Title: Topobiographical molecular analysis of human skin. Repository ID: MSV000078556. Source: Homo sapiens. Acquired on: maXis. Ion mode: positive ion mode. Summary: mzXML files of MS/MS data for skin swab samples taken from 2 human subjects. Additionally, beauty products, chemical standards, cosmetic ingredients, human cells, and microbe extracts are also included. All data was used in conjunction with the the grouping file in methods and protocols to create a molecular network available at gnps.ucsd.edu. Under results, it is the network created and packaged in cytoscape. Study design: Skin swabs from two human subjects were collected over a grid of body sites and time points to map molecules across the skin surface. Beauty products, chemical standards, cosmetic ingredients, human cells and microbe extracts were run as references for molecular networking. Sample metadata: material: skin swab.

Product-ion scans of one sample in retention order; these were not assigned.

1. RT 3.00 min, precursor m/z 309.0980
mz,intensity
97.029,8
123.082,8
139.115,10
153.069,9
161.032,8
165.074,8
184.032,9
189.093,8
191.083,12
199.077,19
201.111,10
202.084,14
205.061,10
211.074,27
215.082,9
226.078,11
235.110,13
236.114,8
239.112,8
245.084,10
247.138,8
247.183,11
248.069,8
255.082,8
263.105,15
291.100,28
293.105,8
307.150,100

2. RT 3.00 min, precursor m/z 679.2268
mz,intensity
152.063,3
167.067,6
193.048,5
209.157,3
236.034,3
248.135,5
281.073,3
321.125,4
330.090,4
335.374,3
337.102,51
337.160,4
338.105,13
340.003,3
365.133,100
365.194,4
366.136,23
367.140,8
367.209,5
376.986,3
380.180,3
394.040,3
427.071,3
509.720,3
541.306,3
634.135,3
635.136,8
636.157,4

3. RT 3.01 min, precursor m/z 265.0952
mz,intensity
102.045,4
115.053,24
117.067,12
128.060,9
143.049,5
145.062,15
147.043,11
155.056,9
156.059,9
172.050,5
173.057,92
174.059,5
175.036,5
175.070,5
190.060,29
191.064,12
203.069,15
205.084,100
206.086,15
207.091,8
209.115,13
217.084,41
218.087,8
223.093,5
235.091,6
247.095,6
249.144,8
263.122,4

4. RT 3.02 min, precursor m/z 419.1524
mz,intensity
115.052,14
117.067,10
145.062,21
156.053,10
167.069,39
173.056,23
174.063,7
190.060,26
205.084,100
206.086,20
217.083,59
218.083,12
219.100,10
223.093,8
235.095,29
236.096,10
247.094,11
265.103,43
315.083,6
330.106,14
331.115,15
343.113,6
351.120,13
371.144,6
383.148,21
384.155,10
401.155,31
402.162,8

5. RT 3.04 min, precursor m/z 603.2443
mz,intensity
153.019,2
189.041,3
205.085,2
209.046,16
210.051,2
227.056,31
228.059,3
245.067,46
246.072,6
263.077,21
264.082,3
365.135,2
413.182,2
415.161,100
416.164,25
417.161,6
419.157,2
433.173,4

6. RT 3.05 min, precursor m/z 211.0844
mz,intensity
105.031,45
109.061,42
109.099,45
119.049,24
125.031,28
125.098,32
129.097,25
130.145,26
133.102,39
135.115,78
136.120,38
137.094,44
147.026,32
149.056,100
149.132,47
151.111,61
167.068,47
169.044,25
169.077,29
171.100,27
173.131,26
176.037,27
177.054,32
189.008,31
195.100,28
200.089,35
209.075,43
209.150,25

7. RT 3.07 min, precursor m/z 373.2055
mz,intensity
105.034,3
107.089,6
109.101,16
119.084,9
121.102,6
123.078,4
123.112,4
131.083,4
133.098,6
135.114,13
136.118,5
137.091,5
149.059,8
151.146,4
160.134,3
175.145,11
176.148,5
177.098,3
179.065,13
193.156,41
194.160,5
211.167,100
212.170,14
246.084,3
319.089,5
337.164,5
355.072,3
357.158,5

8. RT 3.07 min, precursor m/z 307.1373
mz,intensity
112.084,37
120.885,37
121.066,41
127.033,39
128.977,43
133.103,37
135.046,37
147.030,45
149.064,39
197.974,41
199.100,41
201.091,41
211.048,39
219.045,47
220.123,39
224.087,43
231.136,41
271.179,47
272.100,47
272.182,41
273.164,33
276.086,43
277.184,43
285.062,39
288.110,51
304.855,39
305.132,100
305.173,43

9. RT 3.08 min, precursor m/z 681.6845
mz,intensity
200.122,2
243.094,2
324.099,3
337.101,49
338.104,13
339.117,2
365.134,100
366.138,28
367.139,4
379.171,3
530.719,2

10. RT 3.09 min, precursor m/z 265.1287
mz,intensity
101.056,11
107.046,16
121.101,11
123.081,26
128.060,10
145.062,11
154.127,9
167.103,41
172.097,11
173.053,10
187.113,14
192.060,10
193.075,10
202.099,9
207.137,12
209.077,9
209.114,100
210.118,17
217.082,12
221.053,10
221.154,10
229.139,16
230.159,10
231.136,19
247.085,12
249.146,47
250.149,19
263.121,23

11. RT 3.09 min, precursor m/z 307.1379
mz,intensity
115.055,41
117.006,41
127.036,46
144.962,41
155.066,46
160.992,43
161.059,50
163.108,43
177.971,41
181.048,46
189.085,61
192.118,54
195.053,46
201.091,48
207.141,48
213.133,41
217.086,43
229.139,43
233.190,52
241.178,61
247.082,54
247.124,46
255.174,52
291.105,52
291.169,43
291.195,54
305.091,43
305.133,100

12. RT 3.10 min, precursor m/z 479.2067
mz,intensity
107.048,100
108.052,12
121.063,17
131.046,9
131.085,15
133.065,18
149.054,12
149.101,9
151.074,19
161.097,20
175.072,18
185.114,13
187.110,28
242.085,9
251.084,9
265.138,11
267.107,9
270.113,9
281.151,57
282.157,11
299.161,29
305.150,14
307.088,9
331.153,10
343.150,9
347.162,16
365.169,11
379.120,9

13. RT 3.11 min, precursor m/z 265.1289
mz,intensity
97.061,24
105.067,27
122.105,26
139.108,38
149.096,33
160.986,25
162.096,25
173.120,32
178.048,29
183.083,25
191.144,28
200.060,24
202.056,25
205.086,24
209.115,95
213.124,38
221.219,24
224.942,25
225.040,26
227.020,25
228.135,24
229.136,26
231.134,32
249.147,100
250.152,72
251.090,25
252.109,24
263.121,56

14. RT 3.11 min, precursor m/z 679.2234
mz,intensity
107.044,3
119.077,3
163.072,3
207.771,3
222.092,3
229.115,3
237.150,4
251.090,3
335.145,3
335.176,5
337.101,72
338.105,14
339.171,4
339.196,3
345.095,3
347.144,3
351.118,4
353.189,3
365.133,100
365.196,4
366.137,28
367.204,4
460.205,3
466.891,3
467.932,3
569.653,3
588.348,3
617.248,3

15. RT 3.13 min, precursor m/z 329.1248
mz,intensity
105.031,38
107.086,13
123.076,8
128.055,8
129.085,9
137.098,8
149.058,100
154.071,12
156.061,8
165.068,21
168.053,14
177.127,9
183.079,19
211.072,88
212.080,20
225.085,18
227.032,8
237.086,11
251.103,9
253.084,39
254.085,14
269.115,11
271.061,8
275.107,14
285.280,9
286.279,11
311.126,19
327.082,10

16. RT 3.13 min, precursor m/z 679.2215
mz,intensity
93.068,2
103.020,2
105.034,2
124.996,2
147.048,2
163.077,2
288.113,2
292.065,3
301.100,3
335.189,4
336.183,3
337.102,49
338.102,12
347.145,2
355.214,2
363.146,4
365.133,100
366.135,23
367.140,5
367.200,4
381.190,2
452.391,2
455.267,2
481.285,3
509.182,2
525.675,3
629.346,5
630.357,2

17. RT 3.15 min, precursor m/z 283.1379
mz,intensity
97.067,36
105.032,35
109.099,32
111.079,33
123.114,32
125.096,31
127.072,33
128.064,33
134.105,31
139.113,37
140.113,36
149.053,31
180.078,31
181.062,33
181.157,31
186.141,31
191.103,35
205.197,33
208.063,40
213.092,31
215.201,32
243.230,33
247.238,33
253.084,100
259.127,36
262.180,32
281.172,46
281.198,32

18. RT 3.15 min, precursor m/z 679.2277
mz,intensity
139.030,2
163.072,3
197.052,2
197.110,2
203.013,2
221.118,2
255.094,2
326.089,2
335.146,4
335.179,5
337.101,62
338.107,18
339.106,3
339.170,6
341.193,4
351.190,2
362.180,2
365.133,100
365.194,3
366.135,38
367.141,3
368.145,3
382.270,2
414.259,2
444.656,2
583.223,2
612.107,3
677.263,2

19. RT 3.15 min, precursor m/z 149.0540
mz,intensity
105.033,28
106.035,18
110.006,5
127.045,7
131.049,7
131.979,6
132.006,6
132.970,6
147.062,8
147.079,11
149.058,100

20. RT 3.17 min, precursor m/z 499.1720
mz,intensity
105.065,13
135.046,12
139.040,20
145.051,13
151.042,14
156.993,13
177.112,15
184.140,19
211.982,13
225.139,13
261.109,14
267.099,15
268.101,13
283.147,15
314.095,19
318.664,13
326.082,14
337.103,100
338.111,14
371.161,13
383.176,13
404.128,16
404.164,13
416.147,14
457.157,14
496.178,15
496.684,14
497.281,16

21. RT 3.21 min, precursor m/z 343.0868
mz,intensity
99.044,4
105.031,53
106.035,5
107.048,6
123.003,5
123.042,5
137.057,6
140.052,6
145.103,3
149.057,4
150.982,5
155.064,6
163.073,100
164.077,21
181.048,32
182.050,5
199.059,4
211.088,3
215.026,4
238.053,4
263.157,3
283.023,4
324.157,4
325.091,22
326.092,6
327.073,4
341.203,6
341.267,4

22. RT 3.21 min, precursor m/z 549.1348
mz,intensity
101.004,2
105.033,4
105.067,3
110.035,3
122.079,3
126.065,3
132.967,3
154.082,2
181.047,7
182.052,6
186.084,3
233.076,13
234.081,2
301.842,3
331.156,2
337.101,100
337.152,3
338.104,21
339.108,7
365.132,11
366.140,4
440.125,2
445.161,2
446.167,3
474.695,2
504.469,3
546.144,3
546.301,3

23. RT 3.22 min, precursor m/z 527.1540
mz,intensity
109.026,3
110.034,3
125.059,7
138.030,3
140.043,3
153.050,10
154.060,6
155.067,3
170.059,2
171.060,3
181.048,100
182.051,18
183.055,3
185.078,20
199.057,16
200.059,3
233.077,9
275.088,3
315.111,2
317.129,3
319.145,3
325.092,11
343.100,29
344.104,6
365.129,4
525.293,2

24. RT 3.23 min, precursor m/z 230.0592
mz,intensity
105.032,43
106.035,7
149.058,100
150.061,14
160.989,4
163.026,3
197.010,3
207.051,3
211.094,56
212.097,12
215.018,2

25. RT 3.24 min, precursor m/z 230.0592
mz,intensity
105.031,100
106.037,11
109.059,10
119.964,10
125.078,16
131.979,12
137.059,10
149.057,85
149.191,12
150.058,27
150.089,11
155.081,12
160.984,13
189.085,11
193.120,17
207.072,12
209.065,31
209.086,11
211.062,20
211.093,71
212.097,23
215.019,10
215.155,12
218.060,11
221.089,12
223.097,12
225.038,10
228.225,11

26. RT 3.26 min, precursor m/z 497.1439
mz,intensity
93.030,3
108.017,3
123.042,5
125.058,5
127.036,5
141.053,3
145.047,3
151.037,100
152.040,16
153.052,11
154.057,6
169.047,22
170.050,10
185.079,38
186.083,3
253.071,8
271.079,3
275.089,6
279.135,3
289.139,3
293.099,4
295.079,15
296.081,5
297.154,3
313.089,33
314.090,8
337.100,5
344.095,3

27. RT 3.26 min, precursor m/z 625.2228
mz,intensity
91.052,4
105.033,5
123.040,4
149.089,4
149.106,5
151.032,5
153.050,9
155.069,7
167.103,6
171.063,5
173.079,7
181.048,100
182.052,14
189.095,4
199.058,19
207.058,5
247.130,5
265.141,33
266.145,13
283.150,7
297.153,6
325.092,7
325.198,4
343.099,55
344.099,9
365.129,6
503.697,5
589.226,6

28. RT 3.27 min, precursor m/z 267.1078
mz,intensity
99.042,10
105.075,10
113.023,10
121.060,14
121.099,11
123.083,9
125.057,11
127.054,10
136.085,11
137.092,12
141.089,11
150.059,12
151.068,10
183.058,11
187.116,10
191.111,12
197.133,11
203.035,11
203.134,10
209.112,10
213.130,12
227.033,17
229.112,11
231.136,14
240.062,11
242.260,11
249.145,32
265.137,100

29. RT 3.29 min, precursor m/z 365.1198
mz,intensity
105.032,28
113.055,20
115.076,17
128.111,19
138.099,16
150.093,18
164.076,23
165.079,16
175.118,17
195.092,23
209.152,30
236.101,22
243.092,50
251.123,100
265.150,22
267.157,18
280.101,17
282.081,17
291.192,19
293.085,19
293.137,17
296.105,17
307.159,25
309.164,64
309.212,17
310.160,22
345.169,17
363.173,36

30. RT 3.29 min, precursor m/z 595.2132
mz,intensity
95.049,12
103.073,9
109.028,14
119.083,8
145.048,16
151.037,100
159.115,9
161.012,10
169.048,26
175.077,12
188.018,8
208.212,8
247.061,8
251.162,42
253.132,8
265.139,80
266.146,13
283.149,20
291.082,19
313.091,64
314.093,17
316.676,9
337.103,8
338.104,15
351.171,17
365.133,27
466.930,8
497.678,9

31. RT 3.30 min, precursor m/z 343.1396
mz,intensity
105.032,43
106.036,7
125.094,3
154.097,4
155.101,3
161.061,3
163.074,100
164.076,12
165.081,4
183.092,4
184.096,3
190.064,3
207.141,3
209.152,3
221.168,3
225.157,3
226.098,3
233.114,3
242.102,3
257.185,3
283.187,3
297.112,3
302.022,3
309.206,3
321.106,3
329.189,4
341.131,3
341.189,3

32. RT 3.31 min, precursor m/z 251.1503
mz,intensity
105.034,44
107.081,52
109.063,40
114.125,46
121.036,46
135.079,52
137.963,50
141.087,40
145.017,44
145.100,50
148.120,52
163.103,54
165.092,46
168.032,50
173.100,44
177.059,54
191.138,46
193.084,48
193.120,100
197.135,44
200.072,50
201.040,54
221.035,54
226.098,54
232.071,44
235.158,44
249.118,48
249.143,90

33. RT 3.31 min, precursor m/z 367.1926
mz,intensity
251.123,5
309.165,3
365.134,100
365.192,3

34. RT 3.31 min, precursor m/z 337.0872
mz,intensity
91.048,13
95.082,14
110.976,11
113.961,14
121.062,11
135.108,11
149.053,14
177.007,15
183.124,13
195.103,14
199.103,18
203.102,13
211.097,11
221.078,28
257.137,14
257.233,14
263.101,13
265.183,15
275.271,11
279.115,20
283.077,11
284.091,12
291.158,13
296.184,11
296.297,12
327.250,12
335.140,22
335.179,100

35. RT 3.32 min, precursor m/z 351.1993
mz,intensity
98.975,26
120.075,25
134.114,35
147.081,32
151.092,26
153.092,38
165.094,27
175.112,26
191.166,29
195.120,27
201.111,25
208.101,27
221.112,26
223.059,27
232.098,29
258.069,26
264.066,27
268.022,29
272.110,26
277.065,26
280.031,34
303.118,30
312.659,32
313.173,27
317.175,32
332.130,26
335.203,26
349.162,100

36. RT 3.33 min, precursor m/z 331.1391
mz,intensity
105.031,18
106.038,5
115.053,4
125.099,4
129.066,4
137.055,8
149.058,100
149.094,4
150.061,13
151.072,7
163.074,5
165.088,4
169.062,4
177.088,4
181.061,4
189.088,9
195.079,5
223.071,6
227.102,4
237.087,4
253.115,4
255.097,7
272.108,4
277.178,10
283.152,4
285.111,4
287.126,17
313.138,4

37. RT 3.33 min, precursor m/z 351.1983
mz,intensity
103.053,38
105.028,50
124.046,48
143.084,38
145.108,52
146.089,48
149.096,40
149.126,38
151.096,40
165.127,40
173.121,44
181.047,44
183.102,46
186.084,38
193.056,46
219.104,54
227.091,38
249.144,40
275.135,42
293.133,50
298.168,38
307.060,52
311.181,52
317.175,80
327.142,42
331.037,40
332.235,38
349.167,100

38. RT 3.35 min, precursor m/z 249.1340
mz,intensity
95.052,76
103.051,59
105.028,57
119.086,54
147.078,73
147.115,59
160.050,54
163.143,59
165.122,57
167.067,62
170.056,54
175.068,59
175.140,59
189.123,59
192.093,59
193.125,57
199.070,97
205.150,62
206.069,81
212.101,62
215.172,70
217.084,62
226.951,68
231.139,100
233.035,57
233.108,57
238.920,65
244.058,65

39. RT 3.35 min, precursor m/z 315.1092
mz,intensity
105.032,38
121.097,4
127.072,4
129.069,5
146.070,5
149.058,100
150.060,16
155.108,5
162.068,5
167.146,5
168.982,4
169.838,4
177.090,41
178.091,8
187.065,4
211.073,15
212.075,6
225.086,15
238.082,4
241.151,4
277.206,4
279.135,21
280.139,7
281.172,5
297.152,11
299.141,4
313.157,9
313.264,5

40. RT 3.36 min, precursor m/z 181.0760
mz,intensity
94.063,5
97.966,5
97.990,5
99.040,6
105.003,5
105.031,100
106.035,12
107.042,5
114.967,6
121.103,5
123.042,22
125.063,6
136.050,6
137.056,5
138.036,7
140.952,8
145.010,7
155.971,6
156.134,10
158.056,7
163.073,11
163.129,6
165.088,11
168.030,6
171.004,5
171.118,6
179.100,5
181.079,5

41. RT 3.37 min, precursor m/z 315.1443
mz,intensity
95.089,3
97.063,3
105.032,26
115.052,4
123.040,4
128.059,3
131.047,3
137.026,3
149.058,100
150.061,10
153.066,3
155.086,3
165.033,3
173.095,5
177.090,24
178.096,3
195.108,3
209.067,3
211.075,10
225.086,8
237.089,5
279.135,25
280.139,5
294.148,3
297.150,5
306.109,3
311.104,3
313.158,10

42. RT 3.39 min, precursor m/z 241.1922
mz,intensity
109.101,52
115.053,35
121.062,42
123.083,37
123.114,45
131.979,38
133.062,33
137.093,33
141.028,33
141.143,35
161.057,35
161.131,37
163.074,92
164.074,35
165.127,40
173.040,38
181.082,35
183.133,68
194.116,35
205.114,38
207.135,37
209.151,55
218.101,37
221.154,65
223.175,92
225.152,35
232.071,42
239.085,100

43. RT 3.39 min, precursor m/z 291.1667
mz,intensity
101.058,5
111.042,18
129.052,18
165.090,3
183.100,10
201.110,100
202.113,11
273.167,27
274.171,4

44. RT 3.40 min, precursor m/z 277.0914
mz,intensity
105.066,27
141.054,30
146.994,27
149.089,25
157.016,29
177.120,24
181.055,32
181.079,24
184.920,34
189.085,33
197.088,32
198.139,30
201.108,27
201.184,25
209.063,34
210.093,28
215.108,33
233.065,24
241.076,34
250.077,24
257.061,24
257.245,100
257.287,33
258.249,25
261.192,27
274.193,34
275.185,32
275.247,28

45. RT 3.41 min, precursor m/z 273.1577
mz,intensity
101.060,23
111.044,52
112.049,20
121.103,18
129.051,100
136.023,19
147.117,22
149.060,86
150.062,15
159.107,21
171.136,18
173.048,19
182.081,23
183.100,50
201.112,74
201.156,23
202.113,19
217.139,17
225.087,19
229.055,19
233.073,14
237.132,18
253.205,17
255.123,19
257.246,17
268.101,17
271.120,20

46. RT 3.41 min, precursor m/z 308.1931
mz,intensity
111.041,8
112.047,3
129.053,13
130.057,2
147.063,4
159.032,3
183.098,7
184.102,4
201.110,100
202.111,12
203.116,4
229.087,3
273.168,45
274.171,11
275.173,3
291.175,8

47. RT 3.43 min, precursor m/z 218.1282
mz,intensity
101.058,12
102.058,8
105.031,11
109.101,5
111.042,18
116.999,9
120.992,5
129.051,31
130.058,9
135.122,5
147.068,6
155.066,9
155.100,4
163.105,9
173.077,14
177.094,6
178.064,5
178.996,5
183.100,8
184.108,7
187.078,5
201.111,100
201.170,7
202.111,15
203.118,5
209.057,5
216.133,5

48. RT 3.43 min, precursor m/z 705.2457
mz,intensity
98.069,4
105.033,5
121.027,4
129.060,4
133.064,6
153.051,4
163.074,7
181.047,53
182.053,5
197.063,6
199.057,4
201.100,4
215.140,4
219.096,5
295.136,5
303.091,4
327.151,9
328.174,4
337.101,4
343.096,22
343.158,4
344.101,5
365.133,100
365.195,6
366.136,24
510.542,4
539.956,4
644.154,4

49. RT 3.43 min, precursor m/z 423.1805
mz,intensity
109.064,4
114.099,3
123.041,3
141.042,3
141.091,3
152.984,3
165.125,4
169.098,3
185.044,3
209.155,4
220.991,3
221.078,4
223.091,100
224.093,12
232.077,3
242.105,3
281.163,3
308.109,3
311.192,3
313.202,4
331.207,5
343.974,4
359.092,4
367.245,3
393.232,4
403.194,3
421.175,7
421.209,5

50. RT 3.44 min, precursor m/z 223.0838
mz,intensity
95.008,69
97.965,56
99.044,59
105.031,100
122.950,56
123.116,54
127.074,51
137.096,51
141.089,59
148.117,56
149.097,67
150.067,59
151.028,69
159.969,56
161.004,62
161.096,59
174.949,54
177.160,56
178.085,54
185.007,56
193.117,59
195.086,51
197.006,54
205.120,54
207.095,56
207.136,87
209.097,59
221.101,62

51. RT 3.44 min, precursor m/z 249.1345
mz,intensity
95.085,61
105.035,64
113.982,61
121.099,49
122.035,61
131.085,56
137.094,56
142.149,59
153.090,54
171.100,54
179.062,100
181.125,51
188.067,56
188.116,49
195.143,61
197.015,49
198.063,59
203.135,59
210.084,61
214.126,59
220.094,51
227.026,56
231.145,59
232.070,49
233.155,41
235.131,54
247.215,56
